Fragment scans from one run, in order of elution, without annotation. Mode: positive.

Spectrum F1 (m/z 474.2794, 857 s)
Peak m/z = 70.0671 71.0712 86.0968 87.0989 116.0656 116.0744 120.0791 121.0837 126.0587 183.1488 184.1547 211.1431 212.1497 216.1319 217.1303 218.0876 218.1361 229.1543 230.1576 232.1198 245.1287 246.1317 263.1375 264.1451 327.2127 357.1671 358.1957 358.2161 359.2170 359.2332 361.1870 364.1299 370.1368 377.2106 377.2383 474.2787
int = 447 98 77 25 22 41 163 81 34 107 31 124 97 28 283 22 295 702 532 23 268 325 52 157 34 36 29 50 311 43 22 29 22 37 51 999

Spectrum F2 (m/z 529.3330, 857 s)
Peak m/z = 70.0694 86.1012 132.0953 143.1140 171.1106 177.0605 181.0972 213.1320 229.1567 269.1465 299.1494 301.1530 313.1992 321.1816 323.1828 334.1287 341.2213 359.2184 370.2550 398.2271 500.2388 511.2100 511.2738 511.3376 529.3319
int = 137 333 150 39 57 87 146 32 99 143 38 76 116 195 39 80 80 371 293 65 195 246 98 197 999

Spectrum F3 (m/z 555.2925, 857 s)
Peak m/z = 70.0664 86.1000 127.0577 130.0614 144.0823 156.0768 170.0499 171.0925 182.0573 187.1085 196.0949 211.0879 256.1092 300.1908 312.1748 341.2017 369.1948 393.1060 395.1709 453.2527 456.2184 466.2550 466.2702 471.2656 471.2977 519.2953 537.2564
int = 134 78 22 34 246 25 39 329 33 999 28 29 209 26 79 27 229 39 39 42 32 118 21 97 75 45 69

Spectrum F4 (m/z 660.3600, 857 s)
Peak m/z = 70.0676 116.0630 136.0749 144.0961 211.1494 213.1246 229.1461 241.1635 249.1623 268.1738 324.1616 326.2191 335.1629 420.2290 420.2505 448.2419 448.2556
int = 96 25 342 39 27 999 21 36 44 23 33 25 370 66 132 146 39

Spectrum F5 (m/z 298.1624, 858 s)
Peak m/z = 73.0519 81.0346 95.0141 144.0791 145.0794 159.0946 170.0938 171.1013 189.1094 192.0016 203.0092 207.0294 208.0439 211.0705 248.9908 249.9809 249.9936 252.1339 266.0185 267.9889 282.0520 298.1594
int = 48 34 55 90 22 71 97 49 77 142 213 54 108 81 59 383 280 59 487 31 999 948

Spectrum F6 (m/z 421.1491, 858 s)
Peak m/z = 70.0652 79.0574 95.0506 122.0369 137.0597 148.0161 149.0627 151.0681 153.0511 154.0663 155.0679 161.0611 162.0228 165.0526 166.0634 168.0717 170.0682 170.1105 174.1086 180.0673 181.0484 193.0617 203.0660 207.0669 208.0725 225.0711 226.0793 244.1302 279.1033 290.1490 307.1051 403.1516
int = 250 88 97 220 175 182 122 122 185 124 310 316 253 863 192 64 65 65 263 467 803 207 284 215 968 523 449 233 249 339 262 999

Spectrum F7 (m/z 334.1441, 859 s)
Peak m/z = 51.0299 70.0711 77.0395 79.0572 86.0951 103.0593 105.0675 130.0684 131.0512 136.0530 141.0629 149.0620 156.0839 158.1110 168.0800 174.9872 182.0918 185.0872 186.0888 192.9947 193.0398 214.0901 220.1213 245.1533 316.2381 334.1415
int = 27 16 175 236 35 58 39 65 163 89 158 23 95 48 98 176 128 26 618 132 105 278 84 119 304 999

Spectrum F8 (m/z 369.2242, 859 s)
Peak m/z = 55.9420 70.0688 77.0427 112.1145 120.0836 124.9926 156.0618 175.0311 194.1158 207.0670 211.1480 241.1263 279.1576 325.0719 351.1200
int = 171 191 267 242 501 256 285 151 212 110 443 237 382 275 999

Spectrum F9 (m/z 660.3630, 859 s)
Peak m/z = 70.0666 116.0710 136.0748 177.0517 213.1214 303.1515 323.1207 335.1318 335.1631 402.2270 416.0928 420.2480 432.1967 434.1690 448.2431 460.2576 642.3054
int = 63 43 284 29 999 29 26 20 292 29 22 139 23 30 221 24 83

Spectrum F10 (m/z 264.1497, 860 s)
Peak m/z = 115.0557 141.0680 142.0643 152.0591 153.0598 154.0638 155.0656 166.0651 167.0733 168.0802 169.0747 179.0685 180.0778 181.0787 182.0835 193.0771 194.0869 195.0887 196.1030 206.0801 207.0314 207.0858 218.0842 219.0936 220.0849 221.0928 232.0971 234.0978 235.1098 235.1342 236.1149 246.1063 247.1232 248.1142 249.1185 264.1468
int = 31 32 37 30 19 51 26 23 134 206 16 46 100 49 18 40 22 155 32 37 18 26 17 25 97 83 45 69 36 19 532 46 41 173 24 999

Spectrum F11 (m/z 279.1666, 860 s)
Peak m/z = 57.0751 65.0420 77.0394 86.0988 91.0549 93.0341 93.0724 103.0562 120.0818 121.0286 149.0243 173.0532 201.0453
int = 24 59 50 27 24 44 29 123 533 87 999 28 97

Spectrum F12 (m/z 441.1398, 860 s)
Peak m/z = 70.0657 86.0962 97.0322 117.0335 120.0800 145.0273 149.0655 177.0562 179.0707 185.1602 185.1664 185.1725 195.0624 209.0730 216.1059 233.1291 263.1135 291.0836 309.0962 342.1890 441.1409
int = 29 35 34 94 79 429 55 999 27 20 37 34 49 29 29 190 24 26 197 83 126

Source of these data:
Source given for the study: vinegar
Instrument: Agilent 5977B,  TripleTOF5600
Sample: material: commercial vinegar
Dataset: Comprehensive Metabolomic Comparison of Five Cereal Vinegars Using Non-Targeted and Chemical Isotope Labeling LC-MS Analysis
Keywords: GC-MS, LC-MS
